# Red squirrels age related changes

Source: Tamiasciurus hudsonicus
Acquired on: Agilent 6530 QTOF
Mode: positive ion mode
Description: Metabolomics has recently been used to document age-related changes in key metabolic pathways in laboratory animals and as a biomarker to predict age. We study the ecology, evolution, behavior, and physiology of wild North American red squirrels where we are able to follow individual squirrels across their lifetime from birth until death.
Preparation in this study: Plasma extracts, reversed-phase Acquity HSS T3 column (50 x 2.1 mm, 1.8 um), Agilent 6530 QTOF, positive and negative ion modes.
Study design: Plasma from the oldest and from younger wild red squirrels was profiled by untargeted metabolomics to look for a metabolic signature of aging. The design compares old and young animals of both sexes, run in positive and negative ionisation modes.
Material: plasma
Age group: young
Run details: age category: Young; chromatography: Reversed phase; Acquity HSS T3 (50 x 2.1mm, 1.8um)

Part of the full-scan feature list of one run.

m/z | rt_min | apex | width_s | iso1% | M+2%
295.226 | 17.23 | 2.7e3 | 6 | - | -
186.985 | 17.24 | 3.0e3 | 192 | - | -
239.160 | 17.24 | 2.2e3 | 9 | - | -
207.137 | 17.28 | 3.8e3 | 7 | 24 | -
443.235 | 17.28 | 3.0e3 | 4 | 35 | -
185.153 | 17.29 | 2.8e3 | 7 | - | -
140.989 | 17.29 | 2.8e3 | 9 | - | -
193.123 | 17.31 | 3.5e3 | 6 | - | -
272.259 | 17.31 | 2.1e3 | 5 | 22 | -
318.301 | 17.32 | 2.8e3 | 5 | - | -
139.965 | 17.33 | 2.8e3 | 7 | - | -
143.032 | 17.34 | 2.1e3 | 33 | - | -
349.202 | 17.35 | 4.1e3 | 5 | 23 | -
371.185 | 17.35 | 3.9e3 | 5 | 28 | -
227.162 | 17.36 | 2.4e3 | 9 | - | -
143.960 | 17.40 | 8.3e3 | 11 | - | -
143.995 | 17.40 | 3.3e3 | 7 | - | -
230.248 | 17.48 | 7.1e3 | 5 | 19 | -
201.185 | 17.48 | 6.1e3 | 5 | - | -
183.175 | 17.48 | 4.8e3 | 5 | 18 | -
326.045 | 17.53 | 2.7e3 | 5 | 19 | -
214.075 | 17.54 | 2.1e3 | 4 | 43 | -
149.060 | 17.54 | 1.2e4 | 6 | 14 | -
234.590 | 17.54 | 5.9e3 | 4 | - | -
217.085 | 17.54 | 5.4e3 | 5 | 18 | -
312.068 | 17.54 | 2.7e3 | 6 | 21 | -
140.986 | 17.54 | 2.4e3 | 8 | - | -
279.055 | 17.55 | 6.4e3 | 5 | 19 | -
193.123 | 17.55 | 3.1e3 | 7 | - | -
137.542 | 17.55 | 2.6e3 | 6 | - | -
194.119 | 17.55 | 2.3e3 | 28 | - | -
317.174 | 17.59 | 4.3e3 | 5 | 17 | -
277.183 | 17.59 | 3.5e3 | 5 | - | -
249.150 | 17.59 | 4.1e3 | 4 | - | -
277.180 | 17.59 | 3.0e3 | 7 | - | -
383.169 | 17.59 | 2.5e3 | 5 | - | -
227.164 | 17.60 | 2.4e3 | 4 | - | -
386.291 | 17.61 | 3.7e3 | 6 | 28 | -
274.274 | 17.62 | 4.4e3 | 5 | - | -
390.286 | 17.64 | 4.7e3 | 5 | 30 | -
143.961 | 17.64 | 8.3e3 | 27 | - | -
168.983 | 17.66 | 3.2e3 | 261 | - | -
334.296 | 17.67 | 3.5e3 | 5 | 23 | -
409.163 | 17.68 | 3.0e3 | 5 | 30 | -
255.161 | 17.68 | 2.1e3 | 8 | - | -
251.163 | 17.69 | 3.0e3 | 10 | - | -
413.209 | 17.71 | 5.1e3 | 5 | 26 | 19
172.170 | 17.73 | 1.1e4 | 5 | 14 | -
140.993 | 17.73 | 2.9e3 | 5 | - | -
249.183 | 17.74 | 5.1e3 | 4 | - | -
227.200 | 17.74 | 2.7e3 | 5 | 20 | -
349.200 | 17.78 | 2.4e3 | 5 | - | -
140.987 | 17.79 | 2.6e3 | 4 | - | -
142.066 | 17.79 | 2.2e3 | 15 | - | -
274.092 | 17.82 | 2.4e3 | 5 | - | -
279.101 | 17.83 | 5.9e3 | 5 | 21 | -
225.095 | 17.84 | 2.3e3 | 4 | - | -
295.192 | 17.84 | 6.4e3 | 5 | - | -
167.064 | 17.84 | 2.2e3 | 4 | - | -
127.032 | 17.85 | 2.1e3 | 15 | - | -
317.175 | 17.86 | 5.8e3 | 6 | - | -
143.032 | 17.88 | 2.2e3 | 57 | - | -
230.249 | 17.89 | 5.6e3 | 6 | - | -
97.969 | 17.92 | 6.6e3 | 373 | - | -
550.314 | 17.94 | 7.7e3 | 4 | 34 | -
140.994 | 17.94 | 2.8e3 | 11 | - | -
143.963 | 17.97 | 8.4e3 | 8 | - | -
140.988 | 17.97 | 3.0e3 | 5 | - | -
221.152 | 17.99 | 4.6e3 | 6 | 15 | -
199.169 | 17.99 | 2.3e3 | 5 | - | -
140.962 | 18.00 | 2.2e3 | 7 | - | -
497.348 | 18.04 | 2.3e3 | 4 | 37 | -
519.330 | 18.04 | 8.6e3 | 5 | 30 | -
409.259 | 18.04 | 7.0e3 | 5 | 28 | -
479.337 | 18.04 | 6.1e3 | 5 | 34 | -
209.154 | 18.05 | 2.5e3 | 9 | - | -
568.325 | 18.07 | 2.4e3 | 6 | 35 | -
259.131 | 18.08 | 2.6e3 | 8 | - | -
550.315 | 18.09 | 8.2e3 | 4 | 30 | -
143.960 | 18.10 | 8.1e3 | 6 | - | -
140.988 | 18.10 | 3.0e3 | 6 | - | -
258.206 | 18.10 | 2.5e3 | 4 | - | -
280.190 | 18.11 | 3.7e3 | 5 | - | -
231.136 | 18.12 | 5.0e3 | 7 | 17 | -
481.353 | 18.12 | 2.1e3 | 5 | 32 | -
111.118 | 18.14 | 2.2e3 | 6 | - | -
129.128 | 18.15 | 2.1e3 | 8 | - | -
552.331 | 18.16 | 7.7e3 | 6 | 31 | -
143.996 | 18.20 | 3.4e3 | 5 | - | -
225.147 | 18.26 | 7.3e3 | 5 | - | -
259.134 | 18.26 | 3.1e3 | 11 | - | -
158.009 | 18.27 | 3.4e3 | 142 | - | -
143.961 | 18.30 | 8.6e3 | 32 | - | -
287.150 | 18.31 | 2.4e3 | 7 | 26 | -
149.059 | 18.33 | 8.4e3 | 5 | - | -
111.117 | 18.34 | 3.7e3 | 5 | 9 | -
315.124 | 18.34 | 3.4e3 | 3 | 19 | -
140.995 | 18.34 | 3.0e3 | 17 | - | -
199.170 | 18.34 | 2.8e3 | 5 | - | -
142.066 | 18.36 | 2.1e3 | 6 | - | -
185.152 | 18.37 | 2.4e3 | 8 | - | -
143.030 | 18.37 | 2.2e3 | 10 | - | -
497.348 | 18.38 | 4.3e3 | 4 | 34 | -
207.136 | 18.38 | 4.1e3 | 5 | - | -
519.330 | 18.38 | 4.0e3 | 5 | 31 | -
309.207 | 18.38 | 2.2e3 | 6 | - | -
299.163 | 18.39 | 1.2e4 | 5 | 22 | -
221.122 | 18.39 | 3.5e3 | 5 | - | -
265.078 | 18.39 | 2.8e3 | 5 | - | -
277.181 | 18.39 | 3.7e3 | 6 | - | -
294.206 | 18.39 | 2.1e3 | 5 | - | -
215.144 | 18.44 | 3.6e3 | 5 | - | -
237.133 | 18.46 | 2.6e3 | 5 | - | -
251.167 | 18.47 | 2.1e3 | 2 | - | -
273.111 | 18.51 | 4.6e3 | 4 | - | -
143.032 | 18.51 | 2.1e3 | 9 | - | -
251.162 | 18.53 | 3.4e3 | 7 | - | -
469.186 | 18.54 | 3.9e3 | 4 | - | -
429.192 | 18.54 | 2.9e3 | 5 | 32 | -
254.085 | 18.55 | 5.0e3 | 5 | - | -
243.086 | 18.55 | 2.9e3 | 4 | - | -
285.104 | 18.57 | 7.9e3 | 5 | - | -
295.115 | 18.58 | 5.0e3 | 5 | 19 | 54
119.086 | 18.59 | 5.7e3 | 6 | 14 | -
454.240 | 18.59 | 4.2e3 | 7 | 44 | -
483.249 | 18.59 | 2.5e3 | 6 | - | -
488.301 | 18.59 | 2.1e3 | 5 | - | -
227.084 | 18.59 | 1.3e4 | 4 | 22 | -
453.169 | 18.59 | 1.2e4 | 6 | 28 | 13
460.268 | 18.59 | 1.2e4 | 6 | 29 | 11
459.201 | 18.59 | 1.2e4 | 5 | - | -
137.060 | 18.59 | 6.2e3 | 5 | - | -
535.256 | 18.59 | 4.7e3 | 6 | 35 | -
149.096 | 18.59 | 4.0e3 | 5 | - | -
281.143 | 18.59 | 2.8e3 | 5 | - | -
499.165 | 18.59 | 2.1e3 | 5 | - | -
446.255 | 18.60 | 1.0e4 | 6 | 35 | -
302.215 | 18.60 | 3.5e3 | 6 | - | -
523.282 | 18.60 | 2.9e3 | 6 | 37 | -
397.202 | 18.60 | 2.1e3 | 6 | 34 | -
357.205 | 18.65 | 2.6e3 | 5 | - | -
140.994 | 18.66 | 3.1e3 | 14 | - | -
195.105 | 18.69 | 3.2e3 | 20 | - | -
128.988 | 18.69 | 7.5e3 | 474 | - | -
168.983 | 18.73 | 3.2e3 | 236 | - | -
143.961 | 18.77 | 9.2e3 | 15 | - | -
519.331 | 18.77 | 2.8e3 | 5 | 36 | -
479.337 | 18.77 | 2.3e3 | 5 | - | -
221.152 | 18.79 | 2.8e3 | 16 | - | -
199.168 | 18.80 | 2.1e3 | 13 | - | -
296.221 | 18.84 | 2.2e3 | 6 | - | -
351.216 | 18.85 | 2.7e3 | 8 | - | -
140.962 | 18.85 | 2.2e3 | 12 | - | -
367.246 | 18.86 | 7.2e3 | 7 | 26 | -
143.995 | 18.86 | 3.6e3 | 8 | - | -
313.159 | 18.88 | 4.2e3 | 6 | 18 | -
129.982 | 18.89 | 3.0e3 | 150 | - | -
175.112 | 18.89 | 2.2e3 | 5 | - | -
243.137 | 18.92 | 2.9e3 | 7 | 19 | -
295.226 | 18.94 | 4.3e3 | 7 | - | -
143.963 | 18.97 | 8.9e3 | 6 | - | -
186.984 | 18.97 | 3.6e3 | 89 | - | -
225.181 | 18.97 | 2.5e3 | 6 | - | -
355.245 | 18.98 | 2.6e3 | 5 | 25 | -
185.189 | 18.98 | 2.1e3 | 6 | 23 | -
140.993 | 18.99 | 3.2e3 | 15 | - | -
225.185 | 18.99 | 2.5e3 | 7 | - | -
153.127 | 19.02 | 5.9e3 | 5 | - | -
580.369 | 19.02 | 4.5e3 | 6 | 37 | -
265.170 | 19.02 | 2.2e3 | 4 | - | -
209.190 | 19.03 | 8.8e3 | 5 | 21 | -
244.228 | 19.03 | 3.6e3 | 5 | - | -
279.196 | 19.03 | 2.7e3 | 5 | - | -
311.157 | 19.03 | 2.4e3 | 4 | - | -
195.104 | 19.03 | 2.3e3 | 6 | - | -
144.587 | 19.03 | 2.1e3 | 5 | - | -
223.205 | 19.04 | 6.7e3 | 4 | 20 | -
135.117 | 19.04 | 6.4e3 | 5 | 17 | -
335.220 | 19.05 | 9.9e3 | 5 | 19 | 8
330.263 | 19.06 | 2.3e3 | 6 | - | -
113.964 | 19.07 | 4.6e3 | 459 | - | -
461.326 | 19.08 | 4.3e3 | 4 | 33 | -
479.338 | 19.09 | 1.2e4 | 5 | 32 | 9
319.194 | 19.09 | 6.3e3 | 4 | 25 | -
581.304 | 19.09 | 3.6e3 | 4 | 38 | -
265.180 | 19.11 | 3.3e3 | 6 | - | -
167.013 | 19.12 | 8.1e3 | 487 | - | -
167.143 | 19.14 | 3.1e3 | 6 | - | -
227.167 | 19.14 | 2.2e3 | 4 | - | -
126.978 | 19.17 | 9.6e3 | 486 | - | -
370.296 | 19.18 | 2.7e3 | 5 | 34 | -
143.032 | 19.20 | 2.3e3 | 28 | - | -
140.962 | 19.21 | 2.3e3 | 5 | - | -
140.994 | 19.22 | 3.2e3 | 5 | - | -
367.246 | 19.24 | 5.8e3 | 12 | 20 | -
186.185 | 19.24 | 2.1e3 | 4 | - | -
289.181 | 19.24 | 2.1e3 | 3 | - | -
143.961 | 19.25 | 9.4e3 | 18 | - | -
167.143 | 19.27 | 4.1e3 | 5 | - | -
244.227 | 19.27 | 2.8e3 | 5 | 23 | -
135.117 | 19.28 | 4.8e3 | 5 | - | -
127.030 | 19.28 | 2.1e3 | 6 | - | -
265.170 | 19.28 | 2.1e3 | 3 | - | -
191.180 | 19.29 | 1.1e4 | 5 | 17 | -
209.190 | 19.29 | 8.5e3 | 4 | - | -
223.205 | 19.29 | 5.3e3 | 4 | - | -
153.128 | 19.29 | 4.4e3 | 5 | 16 | -
235.168 | 19.29 | 2.2e3 | 11 | - | -
233.191 | 19.35 | 6.6e3 | 5 | 21 | -
294.207 | 19.37 | 3.0e3 | 5 | - | -
221.123 | 19.38 | 3.7e3 | 3 | - | -
140.962 | 19.39 | 2.1e3 | 8 | - | -
473.265 | 19.40 | 3.0e3 | 5 | 33 | -
239.095 | 19.42 | 3.5e3 | 6 | - | -
263.201 | 19.43 | 2.8e3 | 6 | 24 | -
439.233 | 19.44 | 5.3e3 | 4 | - | -
456.260 | 19.44 | 4.5e3 | 5 | 28 | -
137.061 | 19.45 | 5.5e3 | 5 | - | -
437.195 | 19.45 | 4.5e3 | 6 | 27 | -
223.168 | 19.45 | 2.6e3 | 7 | - | -
140.994 | 19.46 | 3.7e3 | 15 | - | -
273.183 | 19.47 | 4.0e3 | 7 | 27 | -
331.189 | 19.51 | 2.5e3 | 5 | - | -
235.167 | 19.52 | 4.7e3 | 5 | - | -
233.185 | 19.52 | 2.2e3 | 3 | - | -
158.011 | 19.55 | 3.4e3 | 147 | - | -
195.106 | 19.56 | 2.1e3 | 14 | - | -
110.009 | 19.58 | 5.1e3 | 489 | - | -
512.340 | 19.58 | 2.2e3 | 5 | - | -
335.221 | 19.59 | 6.5e3 | 6 | 24 | -
338.266 | 19.59 | 2.4e3 | 4 | - | -
143.031 | 19.60 | 2.2e3 | 6 | - | -
351.217 | 19.60 | 2.2e3 | 6 | 24 | -
143.032 | 19.62 | 2.4e3 | 105 | - | -
923.012 | 19.63 | 2.1e3 | 147 | - | -
139.967 | 19.64 | 3.0e3 | 49 | - | -
200.025 | 19.64 | 2.4e3 | 236 | - | -
319.224 | 19.65 | 2.3e3 | 8 | - | -
140.994 | 19.65 | 2.8e3 | 4 | - | -
534.319 | 19.68 | 4.5e3 | 5 | 36 | -
273.184 | 19.68 | 3.0e3 | 6 | - | -
267.193 | 19.68 | 2.9e3 | 13 | - | -
565.306 | 19.69 | 8.9e3 | 5 | 39 | 10
225.151 | 19.69 | 4.0e3 | 4 | - | -
427.320 | 19.69 | 3.5e3 | 5 | 29 | -
289.180 | 19.69 | 3.0e3 | 5 | - | -
622.304 | 19.69 | 2.8e3 | 5 | 42 | -
309.206 | 19.69 | 2.6e3 | 7 | - | -
409.306 | 19.69 | 2.5e3 | 7 | 42 | -
983.680 | 19.70 | 5.8e3 | 3 | 69 | 24
606.332 | 19.70 | 3.7e3 | 5 | 39 | -
612.290 | 19.70 | 2.5e3 | 5 | - | -
329.152 | 19.70 | 2.6e3 | 5 | 33 | -
293.211 | 19.73 | 5.6e3 | 11 | 22 | -
140.994 | 19.73 | 3.4e3 | 11 | - | -
325.201 | 19.73 | 2.3e3 | 7 | - | -
311.222 | 19.74 | 5.3e3 | 10 | 25 | -
140.962 | 19.76 | 2.5e3 | 11 | - | -
291.195 | 19.77 | 2.7e3 | 6 | 30 | -
331.191 | 19.78 | 5.3e3 | 5 | 24 | -
291.198 | 19.78 | 2.7e3 | 4 | 30 | -
178.581 | 19.78 | 2.7e3 | 5 | - | -
299.162 | 19.78 | 2.6e3 | 6 | - | -
479.337 | 19.79 | 7.4e3 | 4 | 29 | 9
501.320 | 19.79 | 4.4e3 | 4 | 32 | -
140.988 | 19.82 | 3.3e3 | 3 | - | -
435.200 | 19.82 | 2.6e3 | 5 | - | -
265.179 | 19.83 | 3.4e3 | 6 | - | -
325.199 | 19.85 | 2.5e3 | 5 | 28 | -
221.152 | 19.85 | 4.9e3 | 5 | - | -
534.321 | 19.86 | 4.8e3 | 8 | - | -
199.170 | 19.86 | 2.5e3 | 6 | - | -
249.179 | 19.88 | 2.1e3 | 14 | - | -
277.212 | 19.92 | 2.3e3 | 5 | - | -
140.994 | 19.93 | 3.5e3 | 4 | - | -
265.180 | 19.93 | 2.9e3 | 7 | 21 | -
140.962 | 19.95 | 2.1e3 | 4 | - | -
127.030 | 19.96 | 2.1e3 | 14 | - | -
179.589 | 19.97 | 2.2e3 | 4 | - | -
301.179 | 19.98 | 1.2e4 | 4 | 21 | -
296.225 | 19.99 | 9.2e3 | 6 | 22 | -
536.335 | 20.00 | 6.6e3 | 5 | 34 | 11
558.318 | 20.01 | 4.1e3 | 5 | 29 | -
453.192 | 20.01 | 2.5e3 | 4 | - | -
518.323 | 20.01 | 2.1e3 | 5 | - | -
612.292 | 20.02 | 5.8e3 | 6 | 35 | 27
598.325 | 20.02 | 3.9e3 | 6 | 33 | -
252.129 | 20.02 | 3.0e3 | 6 | - | -
622.304 | 20.03 | 8.5e3 | 6 | 39 | -
552.331 | 20.03 | 5.8e3 | 5 | 32 | -
581.285 | 20.03 | 4.8e3 | 6 | 41 | -
624.310 | 20.03 | 4.6e3 | 6 | 43 | 37
743.507 | 20.03 | 4.5e3 | 4 | 99 | -
691.446 | 20.03 | 3.7e3 | 5 | 40 | -
319.198 | 20.03 | 3.4e3 | 3 | - | -
561.296 | 20.03 | 3.3e3 | 6 | 36 | 42
774.488 | 20.03 | 3.0e3 | 4 | 90 | -
772.487 | 20.03 | 2.4e3 | 4 | 98 | -
831.555 | 20.03 | 2.4e3 | 3 | 61 | -
423.181 | 20.03 | 2.3e3 | 5 | - | -
740.492 | 20.03 | 2.2e3 | 3 | 57 | -
463.343 | 20.04 | 1.2e4 | 5 | 34 | 22
526.410 | 20.04 | 6.2e3 | 5 | 39 | 14
295.227 | 20.04 | 5.5e3 | 8 | - | -
512.395 | 20.04 | 5.1e3 | 4 | 34 | -
597.333 | 20.04 | 5.0e3 | 6 | - | -
519.312 | 20.04 | 4.6e3 | 6 | 38 | -
520.839 | 20.04 | 3.6e3 | 4 | 71 | -
379.248 | 20.04 | 3.4e3 | 4 | - | -
299.120 | 20.04 | 3.3e3 | 4 | 24 | -
741.003 | 20.04 | 2.1e3 | 2 | - | -
346.260 | 20.05 | 5.1e3 | 5 | 29 | -
574.314 | 20.05 | 2.6e3 | 5 | - | -
427.319 | 20.05 | 2.3e3 | 5 | 38 | -
277.215 | 20.05 | 2.1e3 | 6 | - | -
249.182 | 20.05 | 2.3e3 | 3 | - | -
337.234 | 20.06 | 2.2e3 | 9 | - | -
265.180 | 20.06 | 2.2e3 | 4 | - | -
330.263 | 20.08 | 3.5e3 | 7 | - | -
302.143 | 20.08 | 3.4e3 | 3 | - | -
534.319 | 20.11 | 4.7e3 | 5 | 28 | -
140.993 | 20.12 | 3.4e3 | 9 | - | -
349.176 | 20.14 | 2.6e3 | 6 | - | -
140.962 | 20.14 | 2.1e3 | 9 | - | -
143.993 | 20.15 | 3.9e3 | 5 | - | -
175.089 | 20.15 | 3.5e3 | 11 | 28 | -
333.365 | 20.15 | 2.2e3 | 4 | - | -
175.090 | 20.15 | 3.3e3 | 6 | 30 | -
235.168 | 20.16 | 2.6e3 | 10 | 23 | -
329.154 | 20.20 | 2.5e3 | 5 | - | -
147.066 | 20.20 | 1.2e4 | 5 | - | -
111.043 | 20.20 | 2.2e3 | 5 | - | -
241.181 | 20.21 | 4.0e3 | 3 | - | -
365.140 | 20.22 | 5.2e3 | 5 | 33 | -
221.154 | 20.22 | 4.7e3 | 5 | 19 | -
271.168 | 20.22 | 3.9e3 | 5 | - | -
241.183 | 20.22 | 3.3e3 | 5 | - | -
211.135 | 20.24 | 2.1e3 | 4 | - | -
451.174 | 20.25 | 7.5e3 | 5 | 28 | -
295.227 | 20.25 | 8.1e3 | 6 | 23 | 10
227.168 | 20.25 | 4.3e3 | 4 | - | -
351.199 | 20.25 | 3.6e3 | 5 | 28 | -
330.265 | 20.25 | 3.4e3 | 6 | 27 | -
263.167 | 20.26 | 4.1e3 | 4 | - | -
277.215 | 20.26 | 3.4e3 | 5 | 26 | -
195.135 | 20.26 | 3.3e3 | 4 | - | -
267.194 | 20.28 | 4.9e3 | 6 | 18 | -
536.336 | 20.30 | 2.7e3 | 5 | 37 | -
310.236 | 20.30 | 9.7e3 | 5 | - | -
288.254 | 20.30 | 6.4e3 | 5 | 21 | -
552.331 | 20.35 | 3.3e3 | 8 | 30 | -
123.004 | 20.37 | 3.0e3 | 373 | - | -
221.154 | 20.40 | 6.1e3 | 6 | 22 | -
267.200 | 20.41 | 2.1e3 | 4 | - | -
409.220 | 20.43 | 4.8e3 | 6 | 21 | -
266.210 | 20.44 | 5.2e3 | 5 | - | -
244.227 | 20.44 | 4.2e3 | 5 | - | -
291.193 | 20.45 | 2.4e3 | 5 | - | -
172.090 | 20.45 | 2.3e3 | 4 | - | -
255.196 | 20.48 | 2.7e3 | 6 | - | -
140.994 | 20.50 | 4.0e3 | 30 | - | -
267.196 | 20.50 | 2.3e3 | 5 | - | -
349.232 | 20.50 | 2.1e3 | 12 | - | -
200.201 | 20.53 | 6.6e3 | 4 | - | -
263.200 | 20.53 | 4.2e3 | 5 | 19 | -
222.183 | 20.53 | 2.4e3 | 5 | - | -
303.194 | 20.54 | 4.0e3 | 4 | 27 | -
205.195 | 20.54 | 2.9e3 | 6 | - | -
179.143 | 20.55 | 1.2e4 | 4 | 13 | -
421.221 | 20.55 | 5.4e3 | 5 | 28 | -
139.967 | 20.55 | 3.1e3 | 40 | - | -
140.961 | 20.55 | 2.4e3 | 15 | - | -
536.335 | 20.61 | 4.4e3 | 5 | 29 | -
163.076 | 20.63 | 4.9e3 | 8 | - | -
140.961 | 20.63 | 2.7e3 | 24 | - | -
319.226 | 20.68 | 2.5e3 | 7 | 23 | -
355.225 | 20.70 | 5.5e3 | 4 | - | -
277.181 | 20.70 | 5.4e3 | 4 | - | -
435.180 | 20.70 | 4.6e3 | 4 | 25 | -
255.198 | 20.70 | 2.1e3 | 5 | - | -
311.221 | 20.71 | 2.9e3 | 9 | 29 | -
289.156 | 20.74 | 6.8e3 | 6 | 18 | -
293.211 | 20.77 | 3.1e3 | 9 | 25 | -
249.183 | 20.80 | 4.0e3 | 5 | - | -
579.294 | 20.81 | 4.5e3 | 4 | 37 | -
536.335 | 20.81 | 2.3e3 | 4 | 37 | -
57.071 | 20.82 | 3.8e3 | 5 | - | -
123.004 | 20.84 | 2.4e3 | 42 | - | -
399.183 | 20.86 | 3.2e3 | 9 | 23 | -
211.110 | 20.86 | 2.5e3 | 5 | - | -
446.347 | 20.87 | 2.7e3 | 5 | 35 | -
339.252 | 20.88 | 2.4e3 | 5 | - | -
351.104 | 20.88 | 2.3e3 | 3 | - | -
91.055 | 20.89 | 4.5e3 | 4 | - | -
358.201 | 20.89 | 2.1e3 | 4 | - | -
337.233 | 20.92 | 2.3e3 | 8 | - | -
291.228 | 20.94 | 5.3e3 | 6 | 23 | -
142.963 | 20.96 | 3.6e3 | 3 | - | -
579.294 | 20.97 | 7.8e3 | 3 | 36 | -
206.088 | 20.97 | 2.5e3 | 6 | - | -
